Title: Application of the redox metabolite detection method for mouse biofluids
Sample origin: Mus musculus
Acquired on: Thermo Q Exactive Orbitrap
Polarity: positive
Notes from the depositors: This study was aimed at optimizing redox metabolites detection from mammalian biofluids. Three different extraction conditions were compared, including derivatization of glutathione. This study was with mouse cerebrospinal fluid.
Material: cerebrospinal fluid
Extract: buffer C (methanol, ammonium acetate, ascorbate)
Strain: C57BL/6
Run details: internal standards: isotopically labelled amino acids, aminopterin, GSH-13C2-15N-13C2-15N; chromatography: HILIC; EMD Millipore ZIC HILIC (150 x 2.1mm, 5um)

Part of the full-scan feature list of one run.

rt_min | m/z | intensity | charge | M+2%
0.14 | 74.103 | 4.2e4 | - | -
0.14 | 752.513 | 2.3e4 | - | -
0.19 | 280.162 | 2.7e4 | - | -
0.19 | 241.154 | 2.4e4 | - | -
0.22 | 168.138 | 2.9e4 | - | -
0.22 | 127.075 | 2.9e4 | - | -
0.22 | 926.812 | 2.5e4 | - | -
0.24 | 332.999 | 2.5e4 | - | -
0.27 | 138.091 | 2.7e4 | - | -
0.27 | 892.828 | 2.6e4 | - | -
0.27 | 118.065 | 2.1e4 | - | -
0.27 | 183.138 | 2.1e4 | - | -
0.29 | 226.097 | 3.2e4 | - | -
0.29 | 168.123 | 2.8e4 | - | -
0.29 | 125.096 | 2.7e4 | - | -
0.29 | 167.093 | 2.4e4 | - | -
0.32 | 142.097 | 3.2e4 | - | -
0.32 | 188.129 | 3.0e4 | - | -
0.32 | 806.722 | 2.3e4 | - | -
0.32 | 436.303 | 2.2e4 | - | -
0.32 | 180.113 | 2.2e4 | - | -
0.32 | 170.117 | 2.1e4 | - | -
0.32 | 138.055 | 2.1e4 | - | -
0.32 | 278.247 | 2.0e4 | - | -
0.34 | 168.946 | 2.8e4 | - | -
0.34 | 405.299 | 2.6e4 | - | -
0.34 | 137.071 | 2.3e4 | - | -
0.34 | 410.186 | 2.0e4 | - | -
0.37 | 236.113 | 3.3e4 | - | -
0.37 | 682.596 | 2.8e4 | - | -
0.37 | 738.658 | 2.8e4 | - | -
0.37 | 285.200 | 2.1e4 | - | -
0.37 | 136.076 | 2.0e4 | - | -
0.39 | 220.177 | 3.4e4 | - | -
0.39 | 88.112 | 2.5e4 | - | -
0.39 | 355.284 | 2.4e4 | - | -
0.39 | 317.149 | 2.1e4 | - | -
0.39 | 141.983 | 2.0e4 | - | -
0.42 | 291.252 | 2.4e4 | - | -
0.44 | 180.110 | 2.2e4 | - | -
0.47 | 205.137 | 2.5e4 | - | -
0.49 | 123.080 | 2.8e4 | - | -
0.49 | 811.755 | 2.7e4 | - | -
0.52 | 74.103 | 2.8e4 | - | -
0.52 | 266.914 | 2.8e4 | - | -
0.52 | 129.066 | 2.7e4 | - | -
0.52 | 175.112 | 2.6e4 | - | -
0.52 | 87.044 | 2.4e4 | - | -
0.52 | 300.201 | 2.1e4 | - | -
0.52 | 251.070 | 2.0e4 | - | -
0.54 | 251.046 | 3.2e4 | - | -
0.54 | 124.112 | 2.7e4 | - | -
0.54 | 203.143 | 2.2e4 | - | -
0.54 | 319.284 | 2.1e4 | - | -
0.57 | 138.066 | 3.0e4 | - | -
0.57 | 207.124 | 2.8e4 | - | -
0.57 | 181.122 | 2.4e4 | - | -
0.57 | 179.092 | 2.3e4 | - | -
0.57 | 131.081 | 2.2e4 | - | -
0.59 | 369.351 | 2.5e4 | - | -
0.62 | 422.383 | 3.5e4 | - | -
0.62 | 234.134 | 2.7e4 | - | -
0.62 | 149.082 | 2.5e4 | - | -
0.62 | 621.439 | 2.4e4 | - | -
0.62 | 172.141 | 2.1e4 | - | -
0.62 | 332.005 | 2.0e4 | - | -
0.62 | 193.159 | 1.9e4 | - | -
0.64 | 614.482 | 4.4e4 | - | -
0.64 | 417.040 | 3.1e4 | - | -
0.64 | 489.303 | 2.5e4 | - | -
0.64 | 444.308 | 2.5e4 | - | -
0.64 | 142.086 | 2.2e4 | - | -
0.67 | 74.114 | 5.5e4 | - | -
0.67 | 629.553 | 2.5e4 | - | -
0.67 | 145.142 | 2.5e4 | - | -
0.67 | 404.235 | 2.4e4 | - | -
0.67 | 550.217 | 2.2e4 | - | -
0.69 | 96.081 | 2.7e4 | - | -
0.69 | 685.615 | 2.6e4 | - | -
0.69 | 574.494 | 2.4e4 | - | -
0.72 | 806.721 | 3.5e4 | - | -
0.72 | 892.829 | 2.4e4 | - | -
0.72 | 158.190 | 2.3e4 | - | -
0.72 | 432.237 | 2.3e4 | - | -
0.72 | 280.162 | 2.1e4 | - | -
0.72 | 142.097 | 2.0e4 | - | -
0.74 | 738.659 | 2.1e4 | - | -
0.74 | 154.086 | 1.9e4 | - | -
0.77 | 183.102 | 2.4e4 | - | -
0.80 | 489.359 | 3.6e4 | - | -
0.80 | 839.786 | 2.8e4 | - | -
0.80 | 127.112 | 2.6e4 | - | -
0.80 | 157.122 | 2.4e4 | - | -
0.80 | 131.085 | 2.3e4 | - | -
0.82 | 223.063 | 2.9e4 | - | -
0.82 | 136.076 | 2.5e4 | - | -
0.82 | 317.149 | 2.2e4 | - | -
0.82 | 362.210 | 1.9e4 | - | -
0.85 | 193.122 | 2.2e4 | - | -
0.85 | 293.196 | 2.2e4 | - | -
